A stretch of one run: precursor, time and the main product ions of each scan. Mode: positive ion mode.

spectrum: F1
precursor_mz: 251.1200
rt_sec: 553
peak_list:
- mz: 147.073
  intensity: 5
- mz: 190.994
  intensity: 4
- mz: 205.051
  intensity: 15
- mz: 207.025
  intensity: 6
- mz: 209.098
  intensity: 4
- mz: 218.993
  intensity: 18
- mz: 223.026
  intensity: 100
- mz: 233.058
  intensity: 13
- mz: 236.980
  intensity: 3

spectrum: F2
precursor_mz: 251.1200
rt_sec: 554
peak_list:
- mz: 147.088
  intensity: 5
- mz: 190.954
  intensity: 5
- mz: 204.971
  intensity: 16
- mz: 207.045
  intensity: 5
- mz: 209.043
  intensity: 4
- mz: 219.043
  intensity: 18
- mz: 222.998
  intensity: 100
- mz: 233.140
  intensity: 13
- mz: 237.045
  intensity: 3

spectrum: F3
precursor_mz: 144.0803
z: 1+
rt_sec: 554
peak_list:
- mz: 85.042
  intensity: 6
- mz: 98.080
  intensity: 35
- mz: 99.090
  intensity: 26
- mz: 101.100
  intensity: 14
- mz: 102.085
  intensity: 11
- mz: 109.133
  intensity: 6
- mz: 112.132
  intensity: 58
- mz: 116.092
  intensity: 13
- mz: 126.070
  intensity: 21
- mz: 127.075
  intensity: 100

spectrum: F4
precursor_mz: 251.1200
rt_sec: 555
peak_list:
- mz: 147.067
  intensity: 5
- mz: 191.011
  intensity: 4
- mz: 205.017
  intensity: 15
- mz: 207.070
  intensity: 6
- mz: 209.028
  intensity: 4
- mz: 219.006
  intensity: 18
- mz: 223.017
  intensity: 100
- mz: 233.121
  intensity: 12
- mz: 237.016
  intensity: 2

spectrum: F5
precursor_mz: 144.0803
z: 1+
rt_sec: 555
peak_list:
- mz: 84.083
  intensity: 20
- mz: 88.079
  intensity: 6
- mz: 98.104
  intensity: 25
- mz: 99.050
  intensity: 35
- mz: 101.053
  intensity: 13
- mz: 112.066
  intensity: 55
- mz: 116.145
  intensity: 18
- mz: 117.129
  intensity: 8
- mz: 126.060
  intensity: 16
- mz: 127.017
  intensity: 100

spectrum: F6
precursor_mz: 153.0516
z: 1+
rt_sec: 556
peak_list:
- mz: 95.101
  intensity: 3
- mz: 97.071
  intensity: 8
- mz: 107.106
  intensity: 14
- mz: 111.112
  intensity: 15
- mz: 121.032
  intensity: 100
- mz: 123.140
  intensity: 5
- mz: 125.081
  intensity: 45
- mz: 135.067
  intensity: 75
- mz: 136.041
  intensity: 4
- mz: 139.072
  intensity: 10

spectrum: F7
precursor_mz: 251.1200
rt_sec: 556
peak_list:
- mz: 147.067
  intensity: 4
- mz: 190.966
  intensity: 6
- mz: 204.967
  intensity: 12
- mz: 207.012
  intensity: 5
- mz: 209.067
  intensity: 5
- mz: 218.965
  intensity: 18
- mz: 222.980
  intensity: 100
- mz: 233.081
  intensity: 13

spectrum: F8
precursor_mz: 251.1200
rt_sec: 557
peak_list:
- mz: 147.117
  intensity: 4
- mz: 190.901
  intensity: 5
- mz: 205.081
  intensity: 14
- mz: 207.067
  intensity: 6
- mz: 208.997
  intensity: 4
- mz: 218.944
  intensity: 16
- mz: 223.024
  intensity: 100
- mz: 233.150
  intensity: 9
- mz: 236.864
  intensity: 3

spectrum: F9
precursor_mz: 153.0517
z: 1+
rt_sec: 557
peak_list:
- mz: 83.077
  intensity: 4
- mz: 111.097
  intensity: 15
- mz: 121.055
  intensity: 100
- mz: 123.016
  intensity: 7
- mz: 125.123
  intensity: 35
- mz: 135.087
  intensity: 86
- mz: 136.177
  intensity: 4
- mz: 139.088
  intensity: 8

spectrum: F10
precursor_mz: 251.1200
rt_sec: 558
peak_list:
- mz: 147.095
  intensity: 3
- mz: 191.103
  intensity: 6
- mz: 205.053
  intensity: 11
- mz: 206.164
  intensity: 2
- mz: 207.036
  intensity: 7
- mz: 209.129
  intensity: 3
- mz: 219.029
  intensity: 19
- mz: 223.039
  intensity: 100
- mz: 233.170
  intensity: 11

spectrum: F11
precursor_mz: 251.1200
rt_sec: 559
peak_list:
- mz: 147.190
  intensity: 4
- mz: 191.086
  intensity: 6
- mz: 205.008
  intensity: 11
- mz: 207.031
  intensity: 7
- mz: 209.030
  intensity: 4
- mz: 219.016
  intensity: 17
- mz: 223.041
  intensity: 100
- mz: 233.152
  intensity: 11

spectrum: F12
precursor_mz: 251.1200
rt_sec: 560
peak_list:
- mz: 147.083
  intensity: 3
- mz: 191.042
  intensity: 6
- mz: 204.985
  intensity: 10
- mz: 206.150
  intensity: 2
- mz: 207.091
  intensity: 7
- mz: 209.067
  intensity: 4
- mz: 218.981
  intensity: 15
- mz: 222.992
  intensity: 100
- mz: 233.100
  intensity: 10

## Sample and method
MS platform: LTQ Orbitrap Velos (Thermo Scientific)
Study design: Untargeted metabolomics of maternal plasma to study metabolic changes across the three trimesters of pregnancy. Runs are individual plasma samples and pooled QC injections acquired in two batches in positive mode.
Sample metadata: run type: pooled QC
Project: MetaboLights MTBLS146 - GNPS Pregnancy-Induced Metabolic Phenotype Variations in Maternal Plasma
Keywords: Homo sapiens
MassIVE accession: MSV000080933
